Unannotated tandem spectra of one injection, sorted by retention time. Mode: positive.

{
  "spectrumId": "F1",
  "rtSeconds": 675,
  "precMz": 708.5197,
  "mz_values": [226.953, 495.267, 496.272, 551.336, 552.338, 607.399, 608.402, 663.460, 664.466, 665.471],
  "intensity_values": [14, 11, 9, 48, 16, 100, 39, 89, 70, 25]
}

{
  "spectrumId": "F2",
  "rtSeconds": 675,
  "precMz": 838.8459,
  "mz_values": [158.966, 173.080, 175.123, 178.158, 226.955, 294.939, 362.929, 430.920, 498.915, 686.447],
  "intensity_values": [26, 94, 31, 23, 66, 26, 100, 93, 28, 21]
}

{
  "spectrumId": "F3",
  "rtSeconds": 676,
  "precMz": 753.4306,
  "mz_values": [158.963, 164.011, 527.860, 588.546, 613.543, 685.443, 686.448, 687.448, 697.490, 711.389],
  "intensity_values": [15, 16, 11, 11, 15, 100, 49, 12, 20, 17]
}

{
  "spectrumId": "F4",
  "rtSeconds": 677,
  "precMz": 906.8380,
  "mz_values": [226.954, 240.196, 240.246, 243.152, 362.931, 430.920, 498.910, 499.910, 566.889, 575.219],
  "intensity_values": [41, 41, 25, 22, 54, 100, 63, 30, 63, 22]
}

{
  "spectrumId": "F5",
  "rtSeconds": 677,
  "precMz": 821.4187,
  "mz_values": [226.955, 265.963, 472.909, 605.938, 684.345, 685.443, 686.445, 687.448, 756.567, 800.835],
  "intensity_values": [100, 27, 26, 26, 27, 94, 54, 29, 25, 27]
}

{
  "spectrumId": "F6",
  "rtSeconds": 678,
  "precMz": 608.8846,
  "mz_values": [129.988, 135.002, 158.964, 200.952, 226.954, 265.963, 270.985, 282.311, 407.132, 437.213],
  "intensity_values": [64, 28, 26, 100, 50, 30, 40, 30, 22, 23]
}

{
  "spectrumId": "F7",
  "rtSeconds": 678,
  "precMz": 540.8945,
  "mz_values": [107.093, 129.990, 135.004, 137.063, 158.960, 200.954, 226.954, 254.283, 270.981, 426.204],
  "intensity_values": [15, 31, 30, 17, 14, 100, 18, 15, 14, 21]
}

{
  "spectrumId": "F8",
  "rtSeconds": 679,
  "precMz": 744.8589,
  "mz_values": [158.968, 184.078, 226.955, 336.937, 404.913, 430.934, 469.927, 472.907, 540.895, 605.554],
  "intensity_values": [39, 41, 86, 100, 54, 40, 92, 72, 54, 84]
}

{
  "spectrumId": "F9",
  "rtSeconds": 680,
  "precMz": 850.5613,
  "mz_values": [135.055, 189.139, 226.955, 296.114, 348.994, 511.929, 602.838, 669.690, 782.583, 783.573],
  "intensity_values": [22, 41, 64, 23, 26, 22, 28, 22, 100, 32]
}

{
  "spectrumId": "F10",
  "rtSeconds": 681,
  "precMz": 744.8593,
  "mz_values": [158.967, 184.075, 200.953, 226.953, 265.964, 270.980, 336.929, 582.925, 605.561, 684.522],
  "intensity_values": [19, 100, 47, 48, 33, 28, 55, 16, 27, 19]
}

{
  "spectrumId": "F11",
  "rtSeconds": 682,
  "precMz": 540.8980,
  "mz_values": [135.001, 162.944, 200.954, 226.952, 256.266, 266.281, 268.309, 284.302, 302.305, 522.531],
  "intensity_values": [44, 23, 65, 26, 29, 33, 32, 51, 26, 100]
}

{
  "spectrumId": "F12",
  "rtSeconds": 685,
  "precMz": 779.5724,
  "mz_values": [174.953, 201.168, 226.951, 243.946, 265.964, 430.917, 606.565, 646.224, 776.550, 779.576],
  "intensity_values": [19, 22, 46, 20, 19, 20, 20, 22, 25, 100]
}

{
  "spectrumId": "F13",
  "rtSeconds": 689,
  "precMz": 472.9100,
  "mz_values": [116.053, 135.004, 158.965, 176.989, 197.980, 200.952, 227.129, 237.147, 441.224, 471.327],
  "intensity_values": [22, 100, 33, 23, 25, 65, 23, 23, 23, 25]
}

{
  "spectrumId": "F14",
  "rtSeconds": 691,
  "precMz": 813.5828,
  "mz_values": [135.104, 150.130, 151.136, 184.077, 226.952, 265.974, 270.976, 336.930, 401.949, 782.557],
  "intensity_values": [9, 100, 18, 11, 11, 10, 12, 16, 8, 8]
}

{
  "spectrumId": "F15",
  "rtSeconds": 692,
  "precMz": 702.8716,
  "mz_values": [158.965, 181.084, 226.953, 227.954, 228.960, 294.947, 319.159, 339.292, 362.932, 430.916],
  "intensity_values": [18, 5, 100, 10, 10, 6, 5, 6, 27, 8]
}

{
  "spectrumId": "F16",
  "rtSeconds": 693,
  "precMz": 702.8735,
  "mz_values": [158.966, 184.074, 226.954, 227.954, 294.939, 339.293, 340.302, 362.933, 430.920, 499.909],
  "intensity_values": [15, 12, 100, 8, 14, 11, 7, 26, 6, 6]
}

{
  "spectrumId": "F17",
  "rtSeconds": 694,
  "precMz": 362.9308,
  "mz_values": [90.978, 148.119, 150.129, 158.968, 226.956, 240.055, 240.926, 242.054, 255.122, 344.229],
  "intensity_values": [31, 34, 28, 100, 48, 28, 25, 35, 30, 31]
}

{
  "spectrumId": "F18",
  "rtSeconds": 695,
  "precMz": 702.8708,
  "mz_values": [135.002, 158.966, 184.076, 195.101, 226.955, 294.940, 295.943, 362.933, 430.921, 563.466],
  "intensity_values": [4, 7, 6, 5, 100, 21, 4, 19, 10, 8]
}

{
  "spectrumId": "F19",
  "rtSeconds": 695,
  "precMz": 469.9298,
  "mz_values": [116.055, 129.988, 130.995, 158.966, 179.975, 200.960, 226.951, 252.023, 312.879, 323.297],
  "intensity_values": [20, 100, 28, 26, 22, 28, 26, 23, 24, 27]
}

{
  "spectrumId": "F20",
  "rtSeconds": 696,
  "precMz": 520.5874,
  "mz_values": [135.006, 158.969, 160.979, 209.124, 226.949, 230.933, 368.221, 386.174, 461.210, 520.585],
  "intensity_values": [19, 25, 19, 20, 24, 22, 21, 19, 20, 100]
}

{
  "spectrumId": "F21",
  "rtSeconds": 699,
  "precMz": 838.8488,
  "mz_values": [226.951, 294.942, 362.933, 363.938, 378.926, 430.920, 431.915, 432.920, 498.906, 566.892],
  "intensity_values": [72, 19, 51, 18, 12, 100, 12, 11, 53, 24]
}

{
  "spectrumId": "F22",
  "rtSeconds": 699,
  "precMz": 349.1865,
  "mz_values": [91.056, 129.989, 213.010, 240.058, 242.054, 248.124, 291.159, 322.163, 336.158, 349.188],
  "intensity_values": [32, 30, 31, 16, 19, 33, 35, 22, 16, 100]
}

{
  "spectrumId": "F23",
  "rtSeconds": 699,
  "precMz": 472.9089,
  "mz_values": [132.986, 135.004, 142.940, 170.091, 199.006, 200.954, 209.092, 270.982, 312.886, 361.243],
  "intensity_values": [25, 100, 23, 32, 32, 29, 25, 24, 25, 24]
}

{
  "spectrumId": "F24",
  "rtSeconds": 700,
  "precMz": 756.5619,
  "mz_values": [146.985, 184.075, 226.952, 362.932, 551.500, 573.493, 613.567, 647.555, 697.486, 756.552],
  "intensity_values": [30, 100, 80, 28, 27, 29, 22, 20, 67, 64]
}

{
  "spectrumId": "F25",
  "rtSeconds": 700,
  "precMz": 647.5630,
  "mz_values": [135.006, 200.957, 226.953, 227.961, 265.965, 298.914, 308.912, 314.981, 330.898, 647.567],
  "intensity_values": [29, 21, 49, 26, 22, 22, 26, 24, 22, 100]
}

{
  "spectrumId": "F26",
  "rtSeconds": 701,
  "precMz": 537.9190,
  "mz_values": [129.986, 157.024, 189.090, 197.972, 200.953, 211.059, 211.091, 226.955, 277.147, 330.891],
  "intensity_values": [42, 25, 26, 25, 100, 25, 26, 40, 26, 25]
}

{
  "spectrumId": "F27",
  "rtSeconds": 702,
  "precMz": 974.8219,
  "mz_values": [226.954, 268.958, 362.929, 430.919, 498.905, 566.889, 567.894, 634.879, 702.872, 770.893],
  "intensity_values": [64, 28, 70, 61, 71, 100, 33, 39, 37, 27]
}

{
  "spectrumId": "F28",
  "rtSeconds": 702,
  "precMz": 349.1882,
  "mz_values": [133.057, 164.940, 166.816, 347.227, 349.190],
  "intensity_values": [24, 21, 3, 27, 100]
}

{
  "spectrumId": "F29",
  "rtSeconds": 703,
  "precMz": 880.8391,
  "mz_values": [226.953, 331.112, 472.899, 566.906, 608.888, 608.933, 744.857, 753.312, 775.309, 783.577],
  "intensity_values": [100, 19, 25, 26, 53, 28, 31, 19, 22, 20]
}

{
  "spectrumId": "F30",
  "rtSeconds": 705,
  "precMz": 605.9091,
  "mz_values": [158.964, 197.972, 198.044, 200.956, 226.954, 265.963, 336.930, 404.918, 488.846, 603.462],
  "intensity_values": [43, 26, 23, 100, 64, 34, 36, 25, 23, 25]
}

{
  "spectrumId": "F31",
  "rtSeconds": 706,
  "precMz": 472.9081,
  "mz_values": [135.005, 138.095, 158.966, 162.054, 172.118, 200.951, 203.072, 226.958, 240.929, 267.121],
  "intensity_values": [74, 34, 34, 39, 42, 100, 37, 34, 36, 36]
}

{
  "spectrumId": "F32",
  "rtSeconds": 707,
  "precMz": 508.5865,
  "mz_values": [150.129, 158.965, 191.027, 208.954, 279.161, 371.172, 470.337, 487.312, 506.570, 508.590],
  "intensity_values": [9, 11, 8, 10, 9, 9, 9, 9, 10, 100]
}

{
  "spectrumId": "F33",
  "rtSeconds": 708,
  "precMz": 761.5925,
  "mz_values": [184.076, 184.115, 185.080, 226.955, 352.902, 430.913, 623.911, 758.560, 759.578, 761.598],
  "intensity_values": [100, 35, 32, 48, 44, 25, 24, 32, 29, 59]
}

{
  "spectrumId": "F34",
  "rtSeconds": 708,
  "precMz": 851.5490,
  "mz_values": [158.966, 226.953, 294.952, 336.930, 472.913, 513.230, 724.506, 780.537, 782.579, 783.584],
  "intensity_values": [32, 100, 21, 36, 26, 24, 24, 21, 51, 42]
}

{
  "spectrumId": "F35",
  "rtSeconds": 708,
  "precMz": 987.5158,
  "mz_values": [174.948, 226.953, 310.921, 353.261, 362.926, 647.569, 651.913, 782.588, 809.605, 943.998],
  "intensity_values": [12, 100, 11, 12, 24, 14, 12, 26, 12, 12]
}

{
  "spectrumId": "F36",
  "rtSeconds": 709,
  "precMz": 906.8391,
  "mz_values": [158.970, 226.953, 265.972, 362.929, 430.922, 498.903, 499.907, 566.903, 636.913, 904.509],
  "intensity_values": [22, 80, 20, 58, 100, 74, 22, 45, 18, 19]
}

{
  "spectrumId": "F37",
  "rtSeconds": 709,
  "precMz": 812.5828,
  "mz_values": [150.129, 151.132, 207.997, 226.951, 265.966, 270.979, 336.929, 401.947, 406.964, 498.911],
  "intensity_values": [100, 22, 22, 67, 14, 13, 17, 18, 13, 15]
}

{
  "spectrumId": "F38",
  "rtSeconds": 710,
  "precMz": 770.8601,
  "mz_values": [158.963, 164.009, 184.076, 200.954, 226.953, 294.942, 298.000, 362.930, 430.917, 498.908],
  "intensity_values": [13, 7, 28, 7, 100, 17, 8, 53, 39, 8]
}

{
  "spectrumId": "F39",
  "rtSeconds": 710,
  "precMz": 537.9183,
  "mz_values": [129.991, 131.989, 132.988, 200.955, 226.951, 235.126, 237.150, 254.293, 283.287, 284.289],
  "intensity_values": [44, 26, 24, 100, 24, 22, 22, 22, 24, 27]
}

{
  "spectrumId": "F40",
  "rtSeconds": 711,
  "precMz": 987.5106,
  "mz_values": [158.966, 226.954, 265.961, 309.992, 362.929, 647.565, 770.810, 770.854, 783.574, 984.711],
  "intensity_values": [14, 100, 13, 9, 36, 9, 9, 10, 12, 9]
}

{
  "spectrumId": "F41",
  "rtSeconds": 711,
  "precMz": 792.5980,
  "mz_values": [130.162, 158.970, 167.109, 184.074, 226.952, 410.891, 587.542, 589.497, 654.242, 733.520],
  "intensity_values": [50, 50, 50, 71, 62, 49, 64, 56, 70, 100]
}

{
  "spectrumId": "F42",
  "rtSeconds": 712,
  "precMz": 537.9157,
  "mz_values": [129.988, 158.966, 197.976, 200.954, 226.964, 265.960, 267.130, 271.038, 336.921, 443.128],
  "intensity_values": [25, 45, 22, 100, 51, 31, 22, 28, 41, 26]
}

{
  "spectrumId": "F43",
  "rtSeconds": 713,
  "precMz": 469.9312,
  "mz_values": [116.049, 128.952, 129.989, 158.965, 197.986, 200.956, 221.975, 226.263, 226.947, 337.169],
  "intensity_values": [39, 49, 100, 43, 53, 53, 51, 44, 67, 49]
}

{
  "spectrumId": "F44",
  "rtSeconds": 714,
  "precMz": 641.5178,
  "mz_values": [197.980, 221.120, 243.944, 251.947, 325.221, 359.254, 383.944, 484.532, 639.404, 641.520],
  "intensity_values": [18, 19, 24, 20, 18, 21, 19, 18, 25, 100]
}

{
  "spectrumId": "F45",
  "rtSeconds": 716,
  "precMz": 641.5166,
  "mz_values": [135.006, 189.146, 226.953, 259.089, 340.305, 359.262, 439.169, 441.316, 476.217, 641.522],
  "intensity_values": [18, 15, 23, 15, 15, 21, 22, 16, 17, 100]
}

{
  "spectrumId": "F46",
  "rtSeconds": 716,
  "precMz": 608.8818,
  "mz_values": [135.004, 158.963, 200.954, 265.963, 266.974, 270.983, 282.319, 336.940, 339.156, 606.429],
  "intensity_values": [18, 12, 100, 36, 15, 15, 15, 12, 13, 12]
}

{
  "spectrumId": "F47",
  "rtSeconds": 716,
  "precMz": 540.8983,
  "mz_values": [129.988, 135.004, 158.966, 200.955, 226.953, 230.931, 242.987, 252.874, 537.806, 539.325],
  "intensity_values": [28, 56, 19, 100, 46, 19, 19, 19, 19, 21]
}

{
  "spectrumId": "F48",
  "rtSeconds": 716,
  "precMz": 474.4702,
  "mz_values": [132.989, 135.005, 136.007, 158.965, 200.956, 202.989, 265.974, 270.076, 270.986, 339.193],
  "intensity_values": [34, 100, 33, 42, 56, 32, 38, 30, 40, 32]
}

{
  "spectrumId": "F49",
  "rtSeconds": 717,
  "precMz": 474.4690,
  "mz_values": [129.987, 132.986, 135.004, 144.934, 158.963, 226.913, 271.983, 274.064, 281.137, 474.470],
  "intensity_values": [31, 37, 100, 37, 33, 41, 32, 30, 36, 28]
}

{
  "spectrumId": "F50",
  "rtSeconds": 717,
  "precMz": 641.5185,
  "mz_values": [132.986, 158.969, 197.972, 226.957, 299.004, 303.897, 338.299, 363.277, 514.796, 641.524],
  "intensity_values": [20, 57, 27, 60, 24, 21, 24, 23, 22, 100]
}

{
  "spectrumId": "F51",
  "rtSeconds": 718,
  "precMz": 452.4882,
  "mz_values": [129.990, 135.085, 200.218, 228.233, 256.260, 334.860, 371.183, 393.332, 431.500, 452.488],
  "intensity_values": [8, 10, 9, 11, 19, 10, 9, 9, 11, 100]
}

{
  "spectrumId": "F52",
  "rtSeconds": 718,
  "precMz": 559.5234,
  "mz_values": [125.021, 135.004, 150.126, 158.965, 200.955, 216.924, 222.911, 226.955, 244.933, 559.522],
  "intensity_values": [8, 7, 9, 13, 13, 7, 8, 9, 10, 100]
}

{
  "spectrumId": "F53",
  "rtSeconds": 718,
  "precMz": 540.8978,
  "mz_values": [135.005, 151.074, 200.953, 266.864, 268.968, 282.313, 306.937, 325.131, 413.198, 538.591],
  "intensity_values": [29, 17, 100, 16, 22, 15, 15, 15, 15, 15]
}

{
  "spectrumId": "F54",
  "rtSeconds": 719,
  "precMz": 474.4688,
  "mz_values": [134.021, 135.002, 150.130, 200.066, 200.953, 203.030, 226.958, 308.120, 344.872, 474.472],
  "intensity_values": [35, 41, 27, 27, 100, 29, 50, 30, 36, 25]
}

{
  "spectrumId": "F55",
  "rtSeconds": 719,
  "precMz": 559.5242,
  "mz_values": [135.006, 158.967, 216.931, 225.958, 226.955, 355.167, 434.896, 527.311, 538.859, 559.524],
  "intensity_values": [9, 9, 9, 8, 47, 9, 8, 9, 13, 100]
}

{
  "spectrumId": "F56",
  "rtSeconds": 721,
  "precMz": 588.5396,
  "mz_values": [135.005, 150.058, 201.954, 265.957, 270.986, 314.998, 336.921, 541.490, 585.884, 588.536],
  "intensity_values": [10, 15, 11, 11, 10, 10, 12, 12, 10, 100]
}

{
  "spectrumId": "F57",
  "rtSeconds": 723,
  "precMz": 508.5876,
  "mz_values": [107.972, 129.991, 132.988, 200.960, 270.311, 282.319, 307.042, 371.162, 372.169, 508.587],
  "intensity_values": [4, 4, 4, 4, 5, 4, 5, 4, 8, 100]
}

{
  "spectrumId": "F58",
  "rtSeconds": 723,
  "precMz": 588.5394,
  "mz_values": [135.006, 136.005, 158.964, 226.958, 241.006, 266.042, 355.145, 519.253, 520.347, 588.538],
  "intensity_values": [11, 6, 6, 10, 5, 5, 6, 6, 6, 100]
}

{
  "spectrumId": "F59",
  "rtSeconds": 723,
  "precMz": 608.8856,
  "mz_values": [129.991, 135.006, 156.170, 158.963, 200.955, 226.952, 265.964, 270.978, 282.318, 336.930],
  "intensity_values": [22, 17, 15, 24, 100, 55, 28, 30, 23, 30]
}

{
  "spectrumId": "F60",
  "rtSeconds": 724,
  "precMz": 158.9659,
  "mz_values": [116.079, 117.069, 119.072, 130.069, 131.072, 144.080, 145.078, 146.080],
  "intensity_values": [52, 31, 58, 56, 23, 67, 100, 47]
}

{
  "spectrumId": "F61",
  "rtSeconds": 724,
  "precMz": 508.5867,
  "mz_values": [158.965, 216.925, 224.918, 238.962, 240.922, 244.933, 288.158, 334.863, 379.992, 508.587],
  "intensity_values": [5, 9, 7, 7, 6, 6, 5, 6, 5, 100]
}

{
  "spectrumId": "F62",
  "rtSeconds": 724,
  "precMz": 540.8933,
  "mz_values": [135.005, 164.149, 200.955, 221.973, 226.956, 227.961, 243.950, 254.300, 269.317, 538.337],
  "intensity_values": [47, 17, 100, 17, 22, 17, 17, 19, 18, 17]
}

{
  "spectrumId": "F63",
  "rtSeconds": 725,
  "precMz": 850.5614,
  "mz_values": [158.969, 184.077, 226.952, 227.961, 363.933, 780.657, 782.583, 783.580, 784.572, 784.641],
  "intensity_values": [43, 39, 100, 20, 29, 32, 72, 24, 29, 25]
}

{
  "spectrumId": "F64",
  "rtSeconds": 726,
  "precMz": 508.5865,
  "mz_values": [135.004, 211.123, 226.946, 230.933, 240.929, 242.288, 257.305, 270.313, 373.237, 508.587],
  "intensity_values": [6, 5, 7, 6, 4, 5, 5, 5, 8, 100]
}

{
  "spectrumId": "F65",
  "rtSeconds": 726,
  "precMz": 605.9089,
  "mz_values": [129.985, 158.965, 197.980, 200.953, 226.955, 265.967, 336.936, 561.276, 603.418, 603.603],
  "intensity_values": [25, 46, 20, 100, 52, 43, 16, 16, 20, 16]
}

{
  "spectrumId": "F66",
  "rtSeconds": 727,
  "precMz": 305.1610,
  "mz_values": [91.053, 212.237, 213.242, 260.134, 261.140, 276.157, 286.020, 289.115, 303.141, 305.161],
  "intensity_values": [38, 57, 28, 25, 10, 27, 4, 17, 25, 100]
}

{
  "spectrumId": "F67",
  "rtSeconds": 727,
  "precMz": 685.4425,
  "mz_values": [107.966, 158.964, 218.920, 226.952, 354.908, 537.907, 597.045, 617.589, 683.430, 685.444],
  "intensity_values": [29, 40, 23, 58, 29, 27, 25, 29, 37, 100]
}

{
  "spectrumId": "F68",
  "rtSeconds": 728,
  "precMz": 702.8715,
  "mz_values": [90.975, 158.966, 226.954, 294.940, 312.281, 336.921, 362.927, 430.913, 498.908, 566.897],
  "intensity_values": [5, 13, 100, 10, 4, 4, 21, 8, 8, 6]
}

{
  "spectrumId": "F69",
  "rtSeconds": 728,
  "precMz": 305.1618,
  "mz_values": [91.056, 169.099, 212.235, 213.242, 243.118, 275.136, 275.159, 282.005, 303.207, 305.160],
  "intensity_values": [35, 34, 80, 42, 32, 40, 29, 35, 39, 100]
}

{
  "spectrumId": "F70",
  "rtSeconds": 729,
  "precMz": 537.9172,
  "mz_values": [129.987, 159.972, 197.980, 200.953, 227.961, 230.933, 265.965, 267.970, 469.349, 535.477],
  "intensity_values": [57, 43, 86, 100, 36, 46, 89, 51, 39, 37]
}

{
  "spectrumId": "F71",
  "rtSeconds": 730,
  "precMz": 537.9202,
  "mz_values": [129.988, 132.988, 158.966, 197.981, 200.956, 254.284, 265.963, 285.256, 329.040, 492.572],
  "intensity_values": [70, 42, 94, 94, 100, 39, 82, 46, 40, 40]
}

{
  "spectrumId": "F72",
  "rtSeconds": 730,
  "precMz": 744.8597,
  "mz_values": [200.957, 226.955, 268.965, 270.982, 336.933, 362.925, 404.920, 472.902, 540.911, 605.553],
  "intensity_values": [54, 51, 29, 35, 51, 48, 100, 66, 44, 65]
}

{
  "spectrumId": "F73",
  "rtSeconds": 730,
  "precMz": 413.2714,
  "mz_values": [142.962, 150.127, 197.090, 208.945, 209.098, 212.110, 232.921, 233.046, 345.172, 411.299],
  "intensity_values": [62, 94, 75, 100, 70, 81, 62, 63, 84, 68]
}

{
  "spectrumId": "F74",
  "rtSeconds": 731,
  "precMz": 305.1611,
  "mz_values": [91.053, 212.239, 213.247, 261.153, 303.135, 305.161],
  "intensity_values": [28, 35, 36, 26, 37, 100]
}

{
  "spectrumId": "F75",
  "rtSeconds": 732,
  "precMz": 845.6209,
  "mz_values": [226.954, 311.936, 362.933, 378.910, 448.936, 648.948, 726.264, 767.603, 843.586, 845.617],
  "intensity_values": [100, 26, 32, 26, 22, 32, 26, 26, 23, 54]
}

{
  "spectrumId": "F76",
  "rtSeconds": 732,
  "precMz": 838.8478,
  "mz_values": [158.968, 226.954, 294.938, 362.930, 364.930, 430.918, 498.905, 566.902, 634.870, 772.533],
  "intensity_values": [13, 60, 9, 60, 15, 100, 40, 16, 9, 13]
}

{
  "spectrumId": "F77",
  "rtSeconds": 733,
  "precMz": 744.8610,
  "mz_values": [184.074, 200.955, 226.955, 265.963, 270.981, 336.930, 362.929, 401.942, 404.922, 472.908],
  "intensity_values": [65, 53, 73, 65, 40, 100, 71, 40, 45, 40]
}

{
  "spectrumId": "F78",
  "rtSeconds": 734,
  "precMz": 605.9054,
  "mz_values": [51.990, 129.988, 158.966, 200.955, 226.956, 255.119, 265.966, 298.921, 397.210, 515.202],
  "intensity_values": [21, 41, 18, 100, 44, 19, 49, 29, 18, 21]
}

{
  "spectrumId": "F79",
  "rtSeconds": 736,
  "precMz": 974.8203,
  "mz_values": [226.955, 362.938, 430.919, 431.924, 498.906, 566.895, 630.645, 634.888, 772.537, 773.542],
  "intensity_values": [76, 47, 100, 30, 41, 87, 25, 88, 35, 38]
}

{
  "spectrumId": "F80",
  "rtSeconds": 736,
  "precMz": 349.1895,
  "mz_values": [216.050, 228.126, 232.063, 269.262, 279.221, 321.174, 331.188, 347.264, 349.186],
  "intensity_values": [14, 17, 14, 17, 13, 15, 11, 14, 100]
}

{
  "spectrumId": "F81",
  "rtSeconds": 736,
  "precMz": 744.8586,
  "mz_values": [226.954, 336.929, 404.913, 405.923, 430.923, 469.933, 472.910, 474.942, 605.558, 675.593],
  "intensity_values": [100, 73, 39, 37, 82, 59, 88, 39, 74, 37]
}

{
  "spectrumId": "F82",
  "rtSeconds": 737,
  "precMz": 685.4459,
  "mz_values": [226.958, 325.142, 404.927, 429.984, 488.882, 534.861, 619.534, 624.848, 638.823, 685.444],
  "intensity_values": [78, 23, 28, 28, 24, 31, 35, 22, 23, 100]
}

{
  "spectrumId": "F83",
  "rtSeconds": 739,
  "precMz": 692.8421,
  "mz_values": [129.994, 216.923, 226.953, 265.962, 284.917, 330.247, 336.940, 352.905, 422.888, 690.405],
  "intensity_values": [31, 34, 100, 24, 33, 24, 24, 47, 30, 23]
}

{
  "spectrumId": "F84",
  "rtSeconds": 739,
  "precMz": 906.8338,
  "mz_values": [226.955, 242.919, 336.935, 362.929, 430.918, 431.936, 498.915, 566.897, 702.846, 772.522],
  "intensity_values": [30, 16, 23, 52, 100, 20, 37, 50, 17, 15]
}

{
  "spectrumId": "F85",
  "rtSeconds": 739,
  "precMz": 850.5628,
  "mz_values": [158.966, 189.141, 226.953, 294.954, 336.932, 427.055, 430.920, 723.477, 782.574, 783.580],
  "intensity_values": [66, 35, 100, 40, 41, 35, 46, 36, 60, 46]
}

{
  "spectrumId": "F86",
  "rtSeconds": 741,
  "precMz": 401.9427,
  "mz_values": [123.051, 129.989, 136.123, 157.086, 197.980, 236.975, 255.167, 283.270, 348.166, 356.166],
  "intensity_values": [35, 100, 33, 36, 30, 34, 30, 34, 31, 31]
}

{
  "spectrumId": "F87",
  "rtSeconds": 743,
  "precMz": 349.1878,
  "mz_values": [122.096, 123.092, 123.145, 147.007, 216.928, 284.118, 330.189, 337.187, 349.188],
  "intensity_values": [8, 17, 22, 4, 17, 21, 15, 28, 100]
}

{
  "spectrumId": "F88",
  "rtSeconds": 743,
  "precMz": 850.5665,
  "mz_values": [158.969, 184.072, 226.954, 362.935, 430.919, 434.320, 757.568, 782.585, 783.579, 784.580],
  "intensity_values": [93, 34, 55, 41, 84, 34, 37, 100, 71, 48]
}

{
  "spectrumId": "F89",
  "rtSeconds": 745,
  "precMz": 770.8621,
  "mz_values": [164.008, 184.074, 226.954, 294.941, 295.950, 362.930, 363.933, 430.920, 768.534, 768.576],
  "intensity_values": [23, 33, 100, 31, 14, 44, 15, 38, 14, 14]
}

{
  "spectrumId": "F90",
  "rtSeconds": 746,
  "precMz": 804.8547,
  "mz_values": [164.008, 165.091, 195.012, 226.956, 430.916, 500.011, 546.829, 601.176, 719.826, 802.638],
  "intensity_values": [18, 20, 20, 100, 23, 20, 20, 21, 19, 18]
}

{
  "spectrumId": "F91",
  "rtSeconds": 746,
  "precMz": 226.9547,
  "mz_values": [123.097, 142.161, 166.068, 167.068, 171.095, 182.078, 182.101, 185.124, 185.208, 211.123],
  "intensity_values": [42, 50, 100, 33, 38, 32, 46, 34, 49, 35]
}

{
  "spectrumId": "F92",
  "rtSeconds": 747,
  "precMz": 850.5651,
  "mz_values": [226.956, 300.942, 304.981, 336.936, 362.930, 375.953, 430.925, 624.841, 782.569, 783.584],
  "intensity_values": [47, 29, 34, 31, 33, 41, 32, 30, 100, 50]
}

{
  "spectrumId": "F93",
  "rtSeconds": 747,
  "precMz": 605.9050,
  "mz_values": [129.989, 158.965, 197.976, 200.953, 226.955, 249.188, 265.963, 267.975, 282.316, 305.969],
  "intensity_values": [65, 66, 63, 100, 100, 26, 71, 28, 63, 27]
}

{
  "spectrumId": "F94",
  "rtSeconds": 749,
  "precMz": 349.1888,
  "mz_values": [176.069, 185.056, 303.155, 305.168, 313.207, 347.168, 347.253, 349.193],
  "intensity_values": [22, 24, 18, 24, 15, 23, 14, 100]
}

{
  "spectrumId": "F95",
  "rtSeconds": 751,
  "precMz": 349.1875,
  "mz_values": [198.995, 216.056, 241.052, 257.270, 291.233, 337.184, 347.253, 349.189],
  "intensity_values": [17, 25, 17, 23, 29, 14, 18, 100]
}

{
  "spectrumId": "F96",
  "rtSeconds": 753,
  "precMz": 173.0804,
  "mz_values": [117.059, 132.083, 134.101, 135.108, 147.096, 157.086, 158.093, 159.106, 160.097],
  "intensity_values": [37, 32, 51, 46, 34, 22, 45, 57, 100]
}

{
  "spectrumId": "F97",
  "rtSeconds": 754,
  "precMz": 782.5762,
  "mz_values": [146.984, 159.966, 184.077, 226.953, 227.961, 389.311, 599.511, 723.500, 725.523, 782.586],
  "intensity_values": [31, 19, 22, 32, 22, 24, 20, 52, 28, 100]
}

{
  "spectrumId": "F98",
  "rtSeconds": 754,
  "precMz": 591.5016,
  "mz_values": [129.987, 135.004, 162.939, 226.952, 276.931, 279.191, 340.907, 548.245, 589.560, 591.501],
  "intensity_values": [17, 29, 20, 19, 17, 19, 21, 23, 22, 100]
}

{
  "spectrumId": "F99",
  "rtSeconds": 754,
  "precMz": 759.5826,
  "mz_values": [135.013, 184.075, 226.956, 420.898, 488.881, 573.879, 697.510, 756.563, 757.556, 759.586],
  "intensity_values": [19, 61, 32, 18, 17, 19, 21, 67, 53, 100]
}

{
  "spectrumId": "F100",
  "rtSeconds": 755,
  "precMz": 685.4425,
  "mz_values": [174.961, 226.955, 242.931, 336.928, 347.962, 466.224, 617.515, 618.523, 683.554, 685.446],
  "intensity_values": [34, 47, 25, 31, 26, 29, 63, 42, 27, 100]
}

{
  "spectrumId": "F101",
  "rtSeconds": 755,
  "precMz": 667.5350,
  "mz_values": [135.007, 200.954, 226.951, 257.120, 309.274, 327.225, 498.893, 507.767, 598.402, 667.536],
  "intensity_values": [19, 20, 100, 22, 30, 19, 19, 21, 24, 63]
}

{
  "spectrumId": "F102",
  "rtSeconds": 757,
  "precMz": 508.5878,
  "mz_values": [129.990, 161.100, 199.090, 237.208, 243.121, 249.118, 371.159, 389.226, 466.508, 508.588],
  "intensity_values": [13, 15, 14, 14, 13, 11, 11, 12, 12, 100]
}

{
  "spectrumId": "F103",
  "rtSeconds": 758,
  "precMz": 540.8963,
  "mz_values": [129.990, 135.004, 158.965, 200.954, 221.982, 226.955, 265.961, 329.246, 439.520, 537.810],
  "intensity_values": [13, 32, 35, 100, 14, 15, 23, 13, 14, 16]
}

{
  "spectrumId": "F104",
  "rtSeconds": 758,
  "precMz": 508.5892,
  "mz_values": [121.065, 122.951, 128.959, 129.987, 284.128, 363.933, 372.175, 400.884, 506.310, 508.589],
  "intensity_values": [12, 11, 12, 15, 15, 13, 15, 15, 17, 100]
}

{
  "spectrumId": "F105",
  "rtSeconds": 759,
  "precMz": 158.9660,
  "mz_values": [120.079, 144.073, 145.077, 145.118, 146.085],
  "intensity_values": [33, 43, 71, 48, 100]
}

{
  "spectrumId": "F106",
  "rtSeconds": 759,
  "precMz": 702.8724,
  "mz_values": [158.965, 189.022, 226.954, 227.964, 287.091, 294.942, 362.932, 363.931, 430.916],
  "intensity_values": [11, 4, 100, 9, 4, 11, 25, 6, 9]
}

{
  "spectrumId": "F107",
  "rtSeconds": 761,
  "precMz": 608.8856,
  "mz_values": [129.988, 135.005, 200.953, 226.957, 265.962, 270.980, 282.320, 296.347, 539.592, 606.658],
  "intensity_values": [27, 27, 100, 46, 27, 18, 48, 18, 17, 17]
}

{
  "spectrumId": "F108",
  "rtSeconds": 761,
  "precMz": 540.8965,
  "mz_values": [129.991, 135.005, 158.967, 200.953, 239.134, 265.962, 270.983, 320.939, 336.943, 338.091],
  "intensity_values": [12, 29, 19, 100, 12, 18, 11, 11, 12, 12]
}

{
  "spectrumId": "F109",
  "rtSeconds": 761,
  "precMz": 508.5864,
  "mz_values": [107.970, 129.988, 197.977, 230.933, 239.963, 308.155, 371.166, 464.520, 506.284, 508.583],
  "intensity_values": [18, 18, 18, 21, 18, 22, 19, 23, 19, 100]
}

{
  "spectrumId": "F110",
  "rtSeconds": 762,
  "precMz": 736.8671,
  "mz_values": [158.962, 184.076, 226.956, 266.977, 294.937, 362.928, 392.922, 430.918, 498.910, 734.579],
  "intensity_values": [27, 100, 57, 19, 18, 19, 18, 30, 18, 26]
}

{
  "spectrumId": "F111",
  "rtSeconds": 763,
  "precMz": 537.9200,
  "mz_values": [129.990, 136.112, 158.998, 197.977, 200.955, 221.976, 226.951, 265.967, 323.146, 483.519],
  "intensity_values": [32, 18, 18, 20, 100, 20, 24, 29, 19, 18]
}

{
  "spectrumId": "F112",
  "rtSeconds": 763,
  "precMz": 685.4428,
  "mz_values": [226.953, 250.934, 299.929, 327.184, 362.927, 378.934, 401.948, 404.926, 619.525, 685.444],
  "intensity_values": [42, 34, 37, 31, 36, 31, 31, 31, 36, 100]
}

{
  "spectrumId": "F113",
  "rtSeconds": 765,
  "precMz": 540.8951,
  "mz_values": [129.987, 156.145, 158.968, 159.968, 200.954, 226.956, 249.159, 255.294, 265.990, 367.210],
  "intensity_values": [14, 20, 14, 14, 100, 42, 14, 23, 16, 15]
}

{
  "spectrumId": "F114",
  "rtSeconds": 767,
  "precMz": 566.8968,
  "mz_values": [158.966, 226.954, 227.952, 285.152, 294.949, 362.930],
  "intensity_values": [42, 100, 11, 4, 4, 5]
}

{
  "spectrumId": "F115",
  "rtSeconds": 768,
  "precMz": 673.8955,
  "mz_values": [158.961, 200.954, 226.954, 265.964, 288.891, 309.999, 333.963, 336.937, 381.025, 401.947],
  "intensity_values": [37, 96, 100, 57, 25, 23, 27, 52, 23, 30]
}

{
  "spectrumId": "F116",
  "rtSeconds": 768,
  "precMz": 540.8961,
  "mz_values": [132.990, 135.006, 136.007, 158.968, 198.972, 200.954, 254.287, 311.020, 365.191, 470.842],
  "intensity_values": [24, 60, 26, 29, 22, 100, 21, 23, 24, 23]
}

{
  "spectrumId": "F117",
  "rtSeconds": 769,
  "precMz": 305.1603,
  "mz_values": [91.055, 91.104, 176.092, 212.233, 213.242, 303.162, 305.163],
  "intensity_values": [26, 7, 26, 27, 28, 25, 100]
}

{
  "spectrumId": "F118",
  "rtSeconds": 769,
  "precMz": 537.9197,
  "mz_values": [129.991, 158.965, 196.108, 197.979, 200.956, 226.956, 265.967, 405.279, 470.790, 483.537],
  "intensity_values": [100, 46, 34, 72, 87, 62, 52, 34, 39, 37]
}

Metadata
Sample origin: Homo sapiens
Instrument: maXis
Preparation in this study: Sputum extracted sequentially with ethyl acetate then methanol, dried and redissolved in methanol. Bruker maXis qTOF, water/acetonitrile gradient with 0.1% formic acid, 840 s run, positive ion data-dependent MS/MS.
Material: sputum
Extract: ethyl acetate then methanol
Clinical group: cystic fibrosis
Method: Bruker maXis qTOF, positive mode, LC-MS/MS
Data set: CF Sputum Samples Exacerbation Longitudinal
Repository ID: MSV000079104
